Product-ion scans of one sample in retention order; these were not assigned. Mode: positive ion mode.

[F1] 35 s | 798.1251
159.0905;7  160.0755;94  161.0781;12  177.1019;100  178.1048;13  622.0281;7

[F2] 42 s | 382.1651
84.9595;7  138.0226;6  156.0331;10  174.0440;8  184.0280;82  185.0302;4  192.0540;4  202.0387;100  203.0397;6  220.0488;32  283.0966;11

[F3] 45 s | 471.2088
116.0711;4  132.0661;13  166.0527;6  167.0830;5  195.0774;65  196.0783;5  223.0710;100  224.0752;12  294.1407;7  322.1409;7

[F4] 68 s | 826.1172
146.0607;4  188.0706;35  189.0739;7  205.0967;14  622.0289;100  623.0322;13

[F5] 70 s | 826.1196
188.0701;36  205.0975;16  622.0290;100  623.0277;17

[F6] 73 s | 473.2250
116.0713;13  117.0755;4  195.0767;62  196.0798;5  213.0829;5  223.0718;100  224.0742;18  232.1442;5  294.1436;11  322.1373;7

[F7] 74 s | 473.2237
116.0705;12  166.0509;5  167.0791;4  195.0757;73  196.0781;6  213.0857;4  223.0714;100  224.0769;15  294.1446;14  322.1393;8

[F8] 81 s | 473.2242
116.0703;12  195.0764;63  196.0813;6  223.0712;100  224.0758;13  294.1472;9  322.1409;8

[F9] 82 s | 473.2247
116.0700;13  195.0761;59  196.0773;7  213.0863;5  223.0711;100  224.0743;12  232.1462;5  294.1443;8  322.1396;9

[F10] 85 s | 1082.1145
144.0804;100  145.0833;13  161.1070;36  922.0086;4

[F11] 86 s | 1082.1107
144.0805;100  145.0850;12  161.1069;34

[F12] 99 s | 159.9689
91.0529;4  115.0527;22  116.0549;6  117.0616;10  118.0711;6  128.0602;4  143.0725;31  144.0805;100  145.0801;8  155.0626;7

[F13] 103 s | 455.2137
116.0708;11  161.0684;5  195.0775;63  196.0775;14  213.0894;5  223.0332;6  223.0711;100  224.0760;13  232.1411;6  294.1418;13

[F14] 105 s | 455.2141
116.0709;19  166.0499;5  195.0755;90  196.0763;7  223.0703;100  224.0739;18  241.0804;4  294.1454;8  322.1395;5

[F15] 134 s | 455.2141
116.0700;13  133.0774;5  166.0517;4  195.0762;87  196.0737;5  223.0716;100  224.0740;17  294.1434;5

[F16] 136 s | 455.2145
70.0666;6  116.0692;20  122.0600;4  133.0757;4  149.0745;4  161.0712;4  166.0469;5  167.0858;5  195.0767;91  196.0801;12  213.0874;5  223.0711;100  224.0731;15  241.0802;4  294.1465;9  295.1433;5  322.1338;9

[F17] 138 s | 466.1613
70.0648;7  127.0876;19  128.0715;7  159.0583;7  169.0977;36  170.1023;9  172.1432;6  183.1109;11  201.0692;21  227.1633;10  240.1712;18  257.2005;14  258.2030;10  326.2125;10  336.0838;9  340.0957;6  355.1283;11  424.1530;18  433.1764;7  448.1448;15  450.1438;11  466.1593;100

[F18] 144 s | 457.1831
116.0718;15  120.0816;10  122.0609;5  136.0748;8  161.0725;5  166.0502;5  166.0888;5  188.1054;5  195.0762;69  196.0814;9  208.0596;16  223.0715;100  224.0725;9  232.1000;13  232.1443;5  238.0693;5  256.0791;5  278.1003;14  294.1455;14  322.1418;7  373.1360;8  421.1675;5

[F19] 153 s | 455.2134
116.0713;17  122.0594;5  195.0762;65  196.0787;5  223.0712;100  224.0740;15  232.1430;4  294.1435;12  322.1395;10

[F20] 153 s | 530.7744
72.0803;5  101.0730;4  120.0805;100  121.0828;8  129.1016;5  159.0742;7  187.0706;11  219.1478;37  220.1513;5  226.1170;23  243.1446;5  247.1451;8  257.1621;7  258.1476;10  275.1700;14  354.1760;12  362.1727;6  385.2212;4  386.2074;10  483.2585;5  500.2822;33  501.2788;8

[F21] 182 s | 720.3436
120.0799;29  136.0756;88  137.0789;15  189.0894;16  199.0701;22  217.0812;20  226.1171;16  257.1606;12  258.1487;15  275.1732;28  283.1438;16  334.1411;12  354.1787;22  362.1441;20  380.1443;31  386.2017;14  491.2035;12  492.1965;12  500.2819;100  501.2823;18  509.2016;16  611.3153;11

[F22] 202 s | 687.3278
104.0524;13  132.1008;6  136.0746;5  159.0583;23  162.0543;9  189.0692;8  206.1170;26  211.1439;10  231.1691;14  234.1124;19  248.0712;6  261.1238;15  267.1160;37  268.1213;5  276.0674;5  288.1368;8  293.0951;100  294.0988;16  295.0945;7  392.1635;24  393.1667;9  523.2596;7

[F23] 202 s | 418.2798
85.0263;17  86.0982;12  91.0547;8  93.0692;8  95.0871;11  109.1010;11  111.0807;10  120.0801;19  133.1023;10  135.1170;11  139.0759;13  144.1023;11  153.1278;7  155.0763;8  161.1319;13  183.0888;7  185.1663;7  239.1246;8  274.1156;7  416.2139;8  416.2617;16  418.2792;100

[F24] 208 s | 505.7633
120.0803;33  199.1060;5  215.1391;4  255.0649;100  256.0689;18  267.1474;6  373.2100;8

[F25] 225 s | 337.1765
124.0747;16  125.0811;6  136.0763;32  164.0704;100  165.0717;12  182.0819;12  323.1617;4

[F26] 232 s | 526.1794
86.0991;5  180.1009;9  196.9398;5  351.1702;4  369.1771;4  387.1884;11  405.1992;13  423.2057;5  467.1450;6  485.1531;51  486.1549;9  503.1618;100  504.1662;34  505.1654;9  506.1727;4  521.1722;10  524.3024;4

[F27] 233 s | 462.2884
72.0817;5  99.0815;5  102.0558;13  104.0531;45  109.0987;5  119.0836;10  125.0924;7  133.0319;77  134.0326;5  135.0287;5  150.0591;100  151.0621;8  170.0948;5  171.1024;9  181.0988;5  189.1101;6  224.1025;5  242.1340;5  275.0989;4  289.1790;6  344.1785;8  460.2916;10

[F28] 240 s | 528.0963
255.0658;16  274.0392;18  277.0470;100  278.0506;12  283.0436;17  311.0224;4  329.0319;6

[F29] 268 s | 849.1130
271.0608;81  272.0632;11  273.0646;4  309.0075;17  310.0121;6  327.0164;23  345.0286;42  346.0336;6  363.0391;37  364.0375;8  444.0377;5  464.2836;7  565.0712;7  579.0598;100  580.0626;32  581.0565;6  597.0703;63  598.0764;19

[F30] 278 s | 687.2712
166.0877;9  177.0573;6  180.1021;60  181.1069;7  299.1383;100  300.1396;16  301.1544;21  303.1708;62  304.1706;17  309.0939;6  351.1307;6  397.1083;57  398.1111;12  399.1088;12  429.1722;7  464.2165;20  465.2160;7  562.1862;8  589.2962;6  617.2952;6  653.2881;6  661.2922;7

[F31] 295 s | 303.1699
95.0851;11  124.0742;21  148.0766;9  166.0839;12  180.1026;18  186.0773;6  189.1667;7  201.1017;9  213.1102;6  214.1073;11  215.1175;25  215.1527;8  216.1232;10  226.1253;11  228.1251;20  229.1345;8  230.1413;23  240.1387;6  242.1490;6  243.1499;100  244.1525;23  303.1708;33

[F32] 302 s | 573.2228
164.9202;5  166.0860;33  283.0603;24  284.0641;5  448.1394;100  449.1458;28  450.1457;5

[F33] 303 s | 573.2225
166.0867;27  283.0609;17  448.1400;100  449.1431;28  450.1428;6

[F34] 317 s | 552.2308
107.0847;5  357.2825;10  395.2256;75  396.2286;21  397.2328;4  413.2364;100  414.2419;22  431.2483;37  432.2505;6  449.2580;9  493.1933;87  494.1969;25  495.1954;7  511.2027;95  512.2078;26  513.2032;10  529.2147;72  530.2186;22  531.2109;7  547.2241;19  548.2312;6

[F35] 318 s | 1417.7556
339.2693;5  357.2792;100  358.2833;25  359.2855;4  375.2899;23  376.2937;6  767.5844;6  847.5394;5  865.5522;5

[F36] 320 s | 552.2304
215.1803;5  357.2764;9  395.2267;77  396.2301;21  397.2360;4  397.2874;4  413.2367;100  414.2394;19  431.2453;32  432.2496;10  449.2611;8  493.1935;82  494.1978;25  495.1992;5  511.2043;91  512.2085;29  513.2074;8  529.2143;93  530.2166;24  531.2158;7  547.2224;23  548.2344;6

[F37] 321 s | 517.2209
142.9377;100  144.9363;7  180.0993;5  219.0762;8  397.2718;8  413.2349;13  431.2473;12  437.1759;5  449.2667;8  467.2646;7  514.3613;22  515.3460;7  517.2158;4

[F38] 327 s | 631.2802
180.1013;31  303.1685;10  329.1185;60  330.1231;12  341.1216;11  347.1272;83  348.1284;18  349.1295;4  359.1304;9  365.1398;61  366.1414;12  377.1394;6  382.1206;4  383.1298;4  401.1439;8  452.1826;17  506.1942;22  507.2049;7  508.2120;43  509.2166;12  524.2069;4  631.2811;100

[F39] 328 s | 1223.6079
347.1286;7  508.2192;10  509.2168;5  615.3186;9  631.2822;100  632.2866;36  633.2899;8  1223.6090;35

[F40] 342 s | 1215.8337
821.5233;6  823.5411;100  824.5439;55  825.5458;18

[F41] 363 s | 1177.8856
339.2687;6  357.2795;100  358.2828;28  375.2898;19  376.2934;5  785.5931;16  786.5965;9

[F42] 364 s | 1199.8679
415.2827;100  416.2862;27  417.2892;4  433.2930;12  807.5746;17  808.5781;9

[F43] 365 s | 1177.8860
339.2690;7  357.2797;100  358.2829;29  375.2898;19  376.2934;5  785.5933;14  786.5964;8

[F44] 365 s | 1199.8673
413.2669;7  415.2830;100  416.2864;26  417.2891;4  433.2934;13  807.5746;17  808.5784;9

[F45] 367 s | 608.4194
161.1339;8  247.1690;8  275.2006;7  337.2587;6  339.2687;7  355.2615;7  357.2787;100  358.2815;22  402.2599;9  410.7662;7  411.2633;9  413.2339;8  429.2305;34  430.2387;11  431.2464;26  447.2433;36  448.2456;12  449.2559;33  450.2606;11  465.2563;7  467.2696;10  468.2695;6

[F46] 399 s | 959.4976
169.0474;3  959.4972;100

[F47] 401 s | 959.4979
287.1610;4  959.4944;100

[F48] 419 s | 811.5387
399.3255;11  400.3310;5  401.3220;1  523.2748;2  670.7338;2  811.5406;100

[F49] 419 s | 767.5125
765.4255;2  767.5137;100

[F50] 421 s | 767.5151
357.2878;4  710.4006;4  767.5133;100

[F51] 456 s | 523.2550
128.9534;5  521.3173;5  523.2554;100

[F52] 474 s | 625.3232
477.9889;4  540.0059;11  622.0286;100  623.0322;30

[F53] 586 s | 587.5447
137.0627;4  184.8915;5  237.1069;3  558.0161;4  585.4420;4  585.4959;3  587.5489;100

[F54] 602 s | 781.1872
177.0875;2  196.8628;2  223.0608;4  233.0265;3  253.1071;2  268.9721;2  268.9989;3  286.0077;2  299.0721;2  355.0691;6  356.0707;3  357.0692;6  358.0649;2  362.0341;2  429.0810;2  430.0834;3  431.0893;3  779.4825;2  781.1894;100

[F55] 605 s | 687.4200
121.0636;5  123.0410;9  197.0753;4  211.0922;5  227.1237;4  325.1669;5  349.1632;5  353.1623;4  685.3701;11  685.4384;47  687.4117;100

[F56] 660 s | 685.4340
151.0755;6  162.9972;6  181.0846;11  195.0951;5  209.0803;7  235.1376;7  237.1094;6  239.0865;6  249.1074;6  253.1053;10  265.1012;6  291.1633;6  295.1173;9  309.1303;8  339.1415;6  351.1839;5  365.1520;6  682.4126;6  683.3779;11  683.4381;6  683.6433;7  685.4347;100

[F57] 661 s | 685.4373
123.0391;10  137.0573;7  158.9581;6  181.0864;8  197.0770;18  209.0789;7  237.1114;8  251.1281;7  253.1094;9  283.1113;11  293.1374;5  297.1357;6  323.1512;6  325.1626;5  385.1894;6  627.5782;7  682.4584;6  683.3901;8  683.4383;9  683.5130;5  683.6320;13  685.4358;100

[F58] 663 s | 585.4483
80.9455;6  90.9750;5  107.9665;3  121.0625;5  123.0405;5  132.9883;7  158.9638;7  177.0859;5  207.1045;6  209.0777;5  221.1129;6  223.0948;5  235.1307;4  237.1075;4  295.1520;4  309.1652;7  323.1451;5  529.3925;10  582.3709;15  583.2723;5  583.3729;7  585.4484;100

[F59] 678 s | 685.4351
685.4349;100

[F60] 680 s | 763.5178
90.9773;5  101.0704;100  102.0726;6  158.9639;6  216.9230;12  226.9520;12

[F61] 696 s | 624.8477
158.9633;8  216.9229;9  226.9510;11  477.9875;4  540.0050;12  558.0178;4  622.0270;100  623.0309;20

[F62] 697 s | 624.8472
90.9765;6  158.9625;8  216.9246;8  218.9141;4  226.9498;7  540.0038;16  558.0111;4  622.0273;100  623.0269;16

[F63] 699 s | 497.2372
90.9764;32  123.0390;12  137.0565;9  158.9636;100  163.0712;7  177.0927;5  179.0663;7  181.0855;14  195.0979;8  197.0764;5  209.0765;9  226.9500;42  238.1133;5  295.1504;5  318.7888;5  437.1921;5  494.3169;17  494.5604;15  495.5639;5

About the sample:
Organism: Acinonyx jubatus
Acquired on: maXis
Study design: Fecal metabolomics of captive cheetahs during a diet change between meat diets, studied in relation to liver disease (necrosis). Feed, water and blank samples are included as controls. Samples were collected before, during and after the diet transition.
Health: healthy
Material: feces
Treatment: original diet (Special Beef)
Method: C18 positive ESI maXis
Data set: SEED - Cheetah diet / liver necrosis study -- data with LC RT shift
